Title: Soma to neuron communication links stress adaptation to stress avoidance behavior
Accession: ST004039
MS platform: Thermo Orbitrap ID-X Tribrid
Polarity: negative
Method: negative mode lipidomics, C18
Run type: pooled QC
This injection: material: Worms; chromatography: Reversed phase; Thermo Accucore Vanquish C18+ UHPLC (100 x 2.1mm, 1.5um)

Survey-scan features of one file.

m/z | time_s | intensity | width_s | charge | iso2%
412.3509 | 227 | 1.0e5 | 35 | - | -
590.3462 | 227 | 9.2e4 | 12 | - | -
451.3426 | 227 | 7.7e4 | 41 | - | -
774.4558 | 227 | 7.3e4 | 11 | - | -
383.2435 | 227 | 5.4e4 | 18 | - | -
300.1532 | 227 | 5.1e4 | 64 | - | -
414.3586 | 229 | 1.5e5 | 8 | - | -
642.3775 | 229 | 8.7e4 | 12 | - | -
523.4001 | 229 | 8.2e4 | 24 | - | -
597.4733 | 229 | 4.3e4 | 17 | - | -
692.4138 | 230 | 3.4e5 | 12 | 1 | -
606.3412 | 230 | 7.7e4 | 20 | - | -
379.3214 | 230 | 5.4e4 | 11 | - | -
264.1603 | 230 | 5.4e4 | 9 | - | -
427.3062 | 232 | 1.9e5 | 11 | - | -
369.2432 | 232 | 1.2e5 | 6 | - | -
592.3620 | 232 | 9.3e4 | 8 | - | -
788.4709 | 232 | 5.5e4 | 17 | - | -
429.1765 | 232 | 5.3e4 | 21 | - | -
896.5285 | 232 | 5.2e4 | 12 | - | -
398.3355 | 232 | 4.7e4 | 12 | - | -
884.5280 | 232 | 4.6e4 | 14 | - | -
575.3460 | 234 | 1.8e5 | 8 | - | -
495.4052 | 234 | 1.2e5 | 50 | - | -
539.4315 | 234 | 1.0e5 | 58 | - | -
445.2957 | 234 | 7.2e4 | 6 | - | -
888.5236 | 234 | 6.6e4 | 41 | - | -
934.5445 | 234 | 6.0e4 | 17 | - | -
898.5438 | 234 | 5.2e4 | 18 | - | -
418.2162 | 234 | 4.3e4 | 17 | - | -
501.1287 | 235 | 1.6e5 | 18 | 1 | -
860.4917 | 235 | 1.1e5 | 23 | 1 | -
439.1828 | 235 | 8.0e4 | 11 | - | -
718.4295 | 235 | 7.7e4 | 15 | - | -
527.3586 | 235 | 6.6e4 | 15 | - | -
281.1394 | 235 | 6.0e4 | 12 | - | -
890.5391 | 235 | 5.7e4 | 27 | - | -
874.4712 | 235 | 5.0e4 | 9 | - | -
653.4995 | 235 | 4.8e4 | 14 | - | -
353.1604 | 235 | 4.4e4 | 26 | - | -
430.3171 | 237 | 9.2e4 | 6 | - | -
555.4266 | 237 | 8.2e4 | 37 | - | -
634.3722 | 237 | 8.1e4 | 21 | - | -
337.2747 | 237 | 7.8e4 | 40 | - | -
886.5436 | 237 | 7.3e4 | 35 | - | -
533.2601 | 237 | 7.1e4 | 68 | - | -
469.3168 | 237 | 6.7e4 | 17 | - | -
467.2390 | 237 | 6.5e4 | 11 | - | -
876.4865 | 237 | 6.0e4 | 14 | - | -
840.4657 | 237 | 5.5e4 | 12 | - | -
593.4783 | 237 | 4.9e4 | 9 | - | -
313.0784 | 238 | 2.0e5 | 12 | - | -
509.4209 | 238 | 1.6e5 | 47 | - | -
303.2206 | 238 | 1.5e5 | 8 | - | -
451.3790 | 238 | 1.5e5 | 52 | - | -
327.2904 | 238 | 1.1e5 | 29 | - | -
367.3215 | 238 | 1.0e5 | 59 | - | -
858.4762 | 238 | 1.0e5 | 41 | - | -
587.3457 | 238 | 7.9e4 | 6 | - | -
383.1708 | 238 | 6.7e4 | 38 | - | -
595.4942 | 238 | 6.2e4 | 24 | - | -
441.2855 | 238 | 5.8e4 | 20 | - | -
611.4889 | 238 | 5.7e4 | 21 | - | -
461.3117 | 240 | 3.1e5 | 9 | 1 | -
463.3275 | 240 | 1.7e5 | 8 | - | -
491.3375 | 240 | 1.7e5 | 6 | - | -
481.4260 | 240 | 1.3e5 | 44 | 1 | -
553.4472 | 240 | 1.0e5 | 52 | - | -
914.5396 | 240 | 9.7e4 | 26 | 1 | -
674.4031 | 240 | 9.1e4 | 23 | - | -
555.4628 | 240 | 4.7e4 | 27 | - | -
506.3249 | 241 | 3.0e5 | 6 | - | -
522.3199 | 241 | 2.3e5 | 6 | - | -
335.2202 | 241 | 2.1e5 | 6 | - | -
630.3773 | 241 | 1.0e5 | 14 | - | -
390.1848 | 241 | 6.6e4 | 87 | - | -
309.1706 | 241 | 5.8e4 | 40 | - | -
299.0264 | 241 | 5.7e4 | 24 | - | -
581.4786 | 241 | 5.5e4 | 38 | - | -
435.1513 | 243 | 3.2e5 | 9 | - | -
450.2988 | 243 | 3.0e5 | 6 | - | -
608.3931 | 243 | 1.6e5 | 6 | - | -
842.4817 | 243 | 1.2e5 | 36 | - | -
455.3165 | 243 | 1.2e5 | 6 | - | -
566.3465 | 243 | 1.1e5 | 6 | - | -
930.5691 | 243 | 8.8e4 | 47 | - | -
680.4133 | 243 | 8.6e4 | 11 | - | -
535.4365 | 243 | 6.6e4 | 40 | - | -
591.3019 | 243 | 5.4e4 | 20 | - | -
563.2708 | 243 | 4.5e4 | 35 | - | -
666.3986 | 244 | 2.0e5 | 6 | - | -
910.5437 | 244 | 1.6e5 | 24 | 1 | -
402.3222 | 244 | 1.2e5 | 8 | - | -
259.2431 | 244 | 1.1e5 | 6 | - | -
784.4764 | 244 | 9.7e4 | 18 | 1 | -
564.3307 | 244 | 9.1e4 | 6 | - | -
772.4764 | 244 | 6.8e4 | 20 | - | -
872.5283 | 244 | 6.6e4 | 36 | - | -
485.2390 | 244 | 4.9e4 | 44 | - | -
672.3880 | 244 | 4.6e4 | 14 | - | -
531.3173 | 244 | 4.5e4 | 12 | - | -
452.3144 | 246 | 2.7e5 | 8 | - | -
359.1531 | 246 | 1.6e5 | 12 | - | -
291.0908 | 246 | 1.2e5 | 9 | - | -
477.3214 | 246 | 9.2e4 | 11 | - | -
360.1926 | 246 | 9.2e4 | 6 | - | -
465.3946 | 246 | 9.0e4 | 52 | - | -
583.1891 | 246 | 6.8e4 | 20 | - | -
623.4890 | 246 | 5.7e4 | 47 | - | -
501.3067 | 246 | 4.8e4 | 20 | - | -
301.0928 | 246 | 4.2e4 | 24 | - | -
313.2748 | 247 | 3.4e5 | 9 | 1 | -
562.3125 | 247 | 2.6e5 | 6 | - | -
429.3219 | 247 | 1.9e5 | 8 | - | -
382.3404 | 247 | 1.8e5 | 52 | - | -
844.4970 | 247 | 8.9e4 | 61 | - | -
559.3503 | 247 | 7.6e4 | 14 | - | -
569.3693 | 247 | 7.2e4 | 6 | - | -
390.3124 | 247 | 7.0e4 | 53 | - | -
753.4497 | 247 | 6.2e4 | 21 | - | -
323.2592 | 247 | 4.6e4 | 6 | - | -
499.2911 | 247 | 4.4e4 | 24 | - | -
395.3527 | 249 | 1.4e5 | 53 | - | -
457.2958 | 249 | 1.1e5 | 11 | - | -
758.4608 | 249 | 1.0e5 | 26 | - | -
734.4608 | 249 | 7.5e4 | 11 | - | -
506.3251 | 250 | 2.8e5 | 6 | - | -
900.5373 | 250 | 7.2e4 | 8 | - | -
643.1558 | 250 | 5.6e4 | 20 | - | -
418.2162 | 250 | 4.2e4 | 23 | - | -
916.5326 | 252 | 3.8e5 | 11 | 1 | -
323.2203 | 252 | 1.8e5 | 11 | - | -
569.1369 | 252 | 1.7e5 | 23 | 1 | -
372.3117 | 252 | 1.2e5 | 8 | - | -
826.4868 | 252 | 1.1e5 | 33 | - | -
545.3695 | 252 | 9.1e4 | 11 | - | -
808.4768 | 252 | 6.8e4 | 24 | - | -
255.2408 | 252 | 6.6e4 | 27 | - | -
904.5548 | 252 | 6.4e4 | 44 | - | -
587.1477 | 252 | 5.7e4 | 6 | - | -
525.4522 | 252 | 5.1e4 | 29 | - | -
846.5117 | 252 | 5.1e4 | 26 | - | -
383.2072 | 252 | 4.9e4 | 43 | - | -
476.3144 | 253 | 1.3e5 | 6 | - | -
329.2486 | 253 | 1.3e5 | 6 | - | -
443.2389 | 253 | 1.2e5 | 6 | - | -
511.4367 | 253 | 8.9e4 | 44 | - | -
510.4243 | 253 | 7.8e4 | 33 | - | -
814.4865 | 253 | 7.1e4 | 59 | - | -
325.1292 | 253 | 6.9e4 | 97 | - | -
796.4759 | 253 | 6.0e4 | 30 | - | -
868.5333 | 253 | 5.8e4 | 9 | - | -
426.2318 | 253 | 5.6e4 | 9 | - | -
311.1135 | 253 | 4.8e4 | 41 | - | -
441.2855 | 253 | 4.7e4 | 17 | - | -
845.5002 | 253 | 4.7e4 | 11 | - | -
755.4652 | 253 | 4.5e4 | 15 | - | -
250.1447 | 253 | 4.5e4 | 11 | - | -
315.2176 | 253 | 4.2e4 | 17 | - | -
609.5097 | 255 | 9.9e4 | 11 | - | -
618.3771 | 255 | 8.5e4 | 12 | - | -
487.2910 | 255 | 5.3e4 | 49 | - | -
455.2649 | 255 | 5.1e4 | 26 | - | -
421.2441 | 255 | 5.1e4 | 40 | - | -
802.4867 | 255 | 4.8e4 | 33 | - | -
441.2492 | 255 | 4.6e4 | 21 | - | -
332.1431 | 255 | 4.5e4 | 21 | - | -
290.1327 | 255 | 4.3e4 | 14 | - | -
465.1983 | 256 | 2.5e5 | 8 | - | -
293.0701 | 256 | 1.7e5 | 8 | - | -
505.2288 | 256 | 5.7e4 | 26 | - | -
487.2181 | 256 | 5.4e4 | 67 | - | -
760.4760 | 256 | 5.3e4 | 12 | - | -
604.3618 | 258 | 1.2e5 | 8 | - | -
952.5552 | 258 | 4.4e4 | 8 | - | -
892.5331 | 259 | 1.2e5 | 26 | 1 | -
355.3215 | 259 | 9.7e4 | 56 | - | -
706.4296 | 259 | 8.8e4 | 9 | - | -
620.3565 | 259 | 5.8e4 | 8 | - | -
383.3526 | 259 | 5.5e4 | 21 | - | -
507.3326 | 261 | 2.2e5 | 8 | - | -
382.3323 | 261 | 1.7e5 | 8 | - | -
606.3777 | 261 | 1.2e5 | 6 | - | -
650.4035 | 261 | 9.5e4 | 5 | - | -
499.4001 | 261 | 7.2e4 | 6 | - | -
888.5596 | 261 | 6.3e4 | 20 | - | -
898.5443 | 261 | 6.3e4 | 14 | - | -
419.2647 | 261 | 6.2e4 | 68 | - | -
396.3480 | 261 | 5.4e4 | 24 | - | -
421.3439 | 262 | 2.1e5 | 8 | - | -
473.2835 | 262 | 1.9e5 | 9 | 1 | -
816.5024 | 262 | 5.8e4 | 27 | - | -
854.5181 | 262 | 5.4e4 | 24 | - | -
409.2957 | 264 | 4.5e4 | 11 | - | -
485.3480 | 264 | 4.3e4 | 9 | - | -
359.1533 | 265 | 3.4e5 | 8 | - | -
494.3250 | 265 | 3.4e5 | 6 | 1 | -
584.2201 | 265 | 8.8e4 | 8 | - | -
635.2177 | 265 | 8.1e4 | 8 | - | -
563.2349 | 265 | 6.6e4 | 6 | - | -
542.2909 | 265 | 6.2e4 | 9 | - | -
667.2826 | 265 | 5.7e4 | 6 | - | -
932.5854 | 265 | 5.4e4 | 18 | - | -
415.2701 | 265 | 5.0e4 | 20 | - | -
880.5338 | 265 | 4.9e4 | 21 | - | -
521.2244 | 265 | 4.9e4 | 6 | - | -
918.5485 | 267 | 1.8e5 | 21 | 1 | -
915.5429 | 267 | 4.7e4 | 11 | - | -
513.3432 | 267 | 4.7e4 | 9 | - | -
432.3328 | 268 | 1.9e5 | 6 | - | -
305.2366 | 268 | 8.9e4 | 6 | - | -
549.2916 | 268 | 7.8e4 | 50 | - | -
894.5491 | 270 | 2.7e5 | 26 | 1 | -
546.3174 | 270 | 2.3e5 | 6 | - | -
493.2473 | 270 | 1.4e5 | 8 | - | -
644.3929 | 270 | 1.2e5 | 6 | - | -
942.5698 | 270 | 6.9e4 | 30 | - | -
255.2240 | 270 | 6.1e4 | 12 | - | -
924.5600 | 270 | 6.0e4 | 8 | - | -
385.2956 | 270 | 5.4e4 | 27 | - | -
434.2111 | 270 | 5.1e4 | 26 | - | -
383.2437 | 270 | 5.0e4 | 41 | - | -
367.2487 | 270 | 5.0e4 | 34 | - | -
507.2445 | 270 | 4.8e4 | 27 | - | -
427.3426 | 270 | 4.3e4 | 15 | - | -
842.5181 | 271 | 8.7e4 | 12 | - | -
529.2652 | 271 | 5.6e4 | 50 | - | -
878.5540 | 271 | 4.6e4 | 20 | - | -
258.1063 | 271 | 4.5e4 | 41 | - | -
367.2276 | 273 | 2.3e5 | 9 | - | -
293.0701 | 273 | 1.4e5 | 6 | - | -
465.1982 | 273 | 1.3e5 | 9 | - | -
327.2904 | 273 | 9.2e4 | 8 | - | -
798.4915 | 273 | 8.9e4 | 12 | - | -
447.1870 | 273 | 7.5e4 | 33 | - | -
786.4914 | 273 | 6.0e4 | 44 | - | -
399.3110 | 273 | 5.2e4 | 23 | - | -
914.5734 | 273 | 4.8e4 | 37 | - | -
290.1324 | 273 | 4.3e4 | 9 | - | -
398.3274 | 275 | 1.9e5 | 6 | - | -
548.3331 | 275 | 1.8e5 | 6 | - | -
523.4730 | 275 | 7.1e4 | 21 | - | -
447.3144 | 275 | 7.1e4 | 6 | - | -
515.2496 | 275 | 5.2e4 | 67 | - | -
551.3072 | 275 | 4.6e4 | 29 | - | -
583.3845 | 275 | 4.5e4 | 9 | - | -
619.4728 | 276 | 3.0e5 | 6 | - | -
431.2387 | 276 | 1.1e5 | 8 | - | -
868.5338 | 276 | 7.2e4 | 12 | - | -
437.2389 | 276 | 6.5e4 | 69 | - | -
499.3637 | 276 | 6.3e4 | 14 | - | -
501.3067 | 276 | 4.9e4 | 12 | - | -
327.1083 | 276 | 4.5e4 | 15 | - | -
535.3123 | 276 | 4.4e4 | 58 | - | -
425.2904 | 276 | 4.3e4 | 15 | - | -
403.3062 | 278 | 1.7e5 | 8 | - | -
928.5547 | 278 | 1.5e5 | 73 | 1 | -
912.5594 | 278 | 1.2e5 | 50 | 1 | -
876.5605 | 278 | 1.0e5 | 14 | 1 | -
832.5340 | 278 | 6.8e4 | 17 | - | -
501.2337 | 278 | 4.4e4 | 30 | - | -
604.3626 | 278 | 4.2e4 | 11 | - | -
577.2327 | 279 | 2.1e5 | 9 | 1 | -
313.0784 | 281 | 3.9e5 | 9 | - | -
943.3730 | 281 | 3.3e5 | 6 | 1 | -
453.3946 | 281 | 1.7e5 | 38 | - | -
297.0471 | 281 | 1.4e5 | 9 | - | -
870.5490 | 281 | 9.9e4 | 34 | 1 | -
860.5643 | 281 | 7.5e4 | 21 | - | -
314.0775 | 281 | 7.2e4 | 6 | - | -
295.2277 | 281 | 4.5e4 | 11 | - | -
515.1262 | 282 | 1.4e5 | 9 | 1 | -
643.1556 | 282 | 7.4e4 | 23 | - | -
281.1030 | 282 | 4.2e4 | 12 | - | -
471.3324 | 284 | 6.3e4 | 9 | - | -
435.1512 | 285 | 1.7e5 | 17 | - | -
742.4434 | 285 | 1.0e5 | 6 | - | -
304.2362 | 285 | 8.7e4 | 12 | - | -
369.3371 | 287 | 8.5e4 | 6 | - | -
503.2136 | 288 | 1.8e5 | 12 | - | -
424.3874 | 288 | 1.5e5 | 52 | - | -
497.1684 | 288 | 1.2e5 | 11 | - | -
876.5374 | 288 | 9.5e4 | 12 | - | -
388.2054 | 288 | 5.5e4 | 33 | - | -
496.1737 | 290 | 2.4e5 | 15 | - | -
856.5335 | 290 | 1.9e5 | 14 | 1 | -
484.2129 | 290 | 1.7e5 | 8 | - | -
275.1136 | 290 | 1.5e5 | 27 | - | -
341.1603 | 290 | 1.4e5 | 53 | - | -
311.1499 | 290 | 1.3e5 | 9 | - | -
461.2025 | 290 | 1.3e5 | 29 | - | -
435.3142 | 290 | 1.3e5 | 9 | - | -
303.1084 | 290 | 1.2e5 | 38 | - | -
369.1916 | 290 | 1.2e5 | 12 | - | -
363.1657 | 290 | 1.1e5 | 15 | - | -
301.0929 | 290 | 1.0e5 | 14 | - | -
267.1237 | 290 | 1.0e5 | 29 | - | -
874.5800 | 290 | 9.9e4 | 18 | - | -
387.2747 | 290 | 8.8e4 | 15 | - | -
443.1921 | 290 | 8.6e4 | 18 | - | -
387.2386 | 290 | 8.5e4 | 9 | - | -
359.2435 | 290 | 8.1e4 | 26 | - | -
859.5524 | 290 | 7.6e4 | 34 | - | -
331.2642 | 290 | 7.2e4 | 9 | - | -
267.1603 | 290 | 7.1e4 | 8 | - | -
299.1498 | 291 | 3.2e5 | 705 | - | -
357.1915 | 291 | 2.8e5 | 73 | 1 | -
287.1136 | 291 | 2.6e5 | 120 | - | -
343.1758 | 291 | 2.5e5 | 17 | - | -
255.0873 | 291 | 2.3e5 | 15 | - | -
313.1655 | 291 | 2.2e5 | 14 | - | -
431.1928 | 291 | 2.2e5 | 15 | - | -
916.5325 | 291 | 2.2e5 | 6 | - | -
355.1579 | 291 | 1.9e5 | 6 | - | -
285.1342 | 291 | 1.9e5 | 953 | - | -
413.2205 | 291 | 1.8e5 | 8 | - | -
386.3273 | 291 | 1.8e5 | 6 | - | -
465.2337 | 291 | 1.7e5 | 14 | - | -
345.1915 | 291 | 1.6e5 | 11 | - | -
432.1927 | 291 | 1.5e5 | 11 | - | -
315.1084 | 291 | 1.4e5 | 9 | - | -
812.5069 | 291 | 1.4e5 | 12 | - | -
589.3225 | 291 | 1.3e5 | 9 | - | -
255.1599 | 291 | 1.3e5 | 11 | - | -
491.2495 | 291 | 1.3e5 | 24 | - | -
471.2597 | 291 | 1.3e5 | 9 | - | -
475.2184 | 291 | 1.2e5 | 12 | - | -
427.1140 | 291 | 1.2e5 | 8 | - | -
489.2338 | 291 | 1.2e5 | 56 | - | -
289.1657 | 291 | 1.2e5 | 12 | - | -
509.2602 | 291 | 1.1e5 | 15 | - | -
443.2283 | 291 | 1.1e5 | 17 | - | -
341.1967 | 291 | 1.1e5 | 29 | - | -
519.2443 | 291 | 1.1e5 | 17 | - | -
505.2651 | 291 | 1.0e5 | 18 | - | -
473.2742 | 291 | 1.0e5 | 17 | - | -
395.1921 | 291 | 1.0e5 | 17 | - | -
359.1346 | 291 | 1.0e5 | 23 | - | -
479.4101 | 291 | 1.0e5 | 9 | - | -
385.2594 | 291 | 9.8e4 | 14 | - | -
399.1657 | 291 | 9.6e4 | 46 | - | -
828.5023 | 291 | 9.2e4 | 64 | - | -
391.2335 | 291 | 9.2e4 | 17 | - | -
521.2602 | 291 | 8.7e4 | 15 | - | -
330.1637 | 291 | 7.8e4 | 23 | - | -
429.1762 | 291 | 7.3e4 | 21 | - | -
305.1240 | 291 | 6.9e4 | 24 | - | -
772.4766 | 291 | 6.8e4 | 27 | - | -
297.0973 | 291 | 6.4e4 | 41 | - | -
355.2487 | 291 | 5.8e4 | 34 | - | -
605.3176 | 291 | 5.7e4 | 11 | - | -
339.2175 | 291 | 5.4e4 | 27 | - | -
533.4550 | 293 | 3.1e5 | 6 | - | -
403.1971 | 293 | 3.0e5 | 15 | 1 | -
391.1969 | 293 | 2.8e5 | 15 | - | -
433.2077 | 293 | 2.6e5 | 37 | - | -
405.1764 | 293 | 2.4e5 | 11 | - | -
581.1912 | 293 | 2.2e5 | 8 | - | -
285.1707 | 293 | 1.9e5 | 18 | - | -
259.0821 | 293 | 1.8e5 | 18 | - | -
401.1815 | 293 | 1.8e5 | 9 | - | -
387.1657 | 293 | 1.6e5 | 116 | - | -
347.1344 | 293 | 1.6e5 | 14 | - | -
303.1448 | 293 | 1.5e5 | 78 | - | -
457.2437 | 293 | 1.4e5 | 9 | - | -
357.2279 | 293 | 1.3e5 | 15 | - | -
531.3175 | 293 | 1.3e5 | 17 | - | -
493.2651 | 293 | 1.2e5 | 11 | - | -
481.2285 | 293 | 1.2e5 | 12 | - | -
449.2388 | 293 | 1.2e5 | 11 | - | -
261.0979 | 293 | 1.2e5 | 50 | - | -
890.5749 | 293 | 1.1e5 | 14 | - | -
900.5375 | 293 | 1.0e5 | 17 | - | -
545.2964 | 293 | 9.7e4 | 14 | - | -
921.5680 | 293 | 9.6e4 | 24 | - | -
273.1709 | 293 | 9.4e4 | 11 | - | -
277.1293 | 293 | 9.2e4 | 91 | - | -
316.1481 | 293 | 8.8e4 | 15 | - | -
409.3684 | 293 | 8.8e4 | 66 | - | -
561.2915 | 293 | 8.8e4 | 14 | - | -
374.1898 | 293 | 8.5e4 | 21 | - | -
469.2291 | 293 | 8.4e4 | 8 | - | -
415.2699 | 293 | 7.0e4 | 15 | - | -
463.2545 | 293 | 6.6e4 | 26 | - | -
519.3173 | 293 | 6.6e4 | 14 | - | -
453.2339 | 293 | 6.6e4 | 50 | - | -
479.2494 | 293 | 6.3e4 | 12 | - | -
565.2862 | 293 | 6.2e4 | 20 | - | -
397.2593 | 293 | 5.9e4 | 14 | - | -
454.1927 | 293 | 5.8e4 | 11 | - | -
290.1325 | 293 | 5.3e4 | 43 | - | -
345.1551 | 294 | 3.2e5 | 484 | 1 | -
577.2327 | 294 | 2.1e5 | 11 | - | -
287.1499 | 294 | 1.9e5 | 20 | - | -
463.2182 | 294 | 1.7e5 | 9 | - | -
497.4209 | 294 | 1.3e5 | 41 | - | -
285.0980 | 294 | 1.3e5 | 17 | - | -
493.4259 | 294 | 1.2e5 | 20 | - | -
341.1238 | 294 | 8.9e4 | 17 | - | -
830.5178 | 294 | 8.7e4 | 17 | - | -
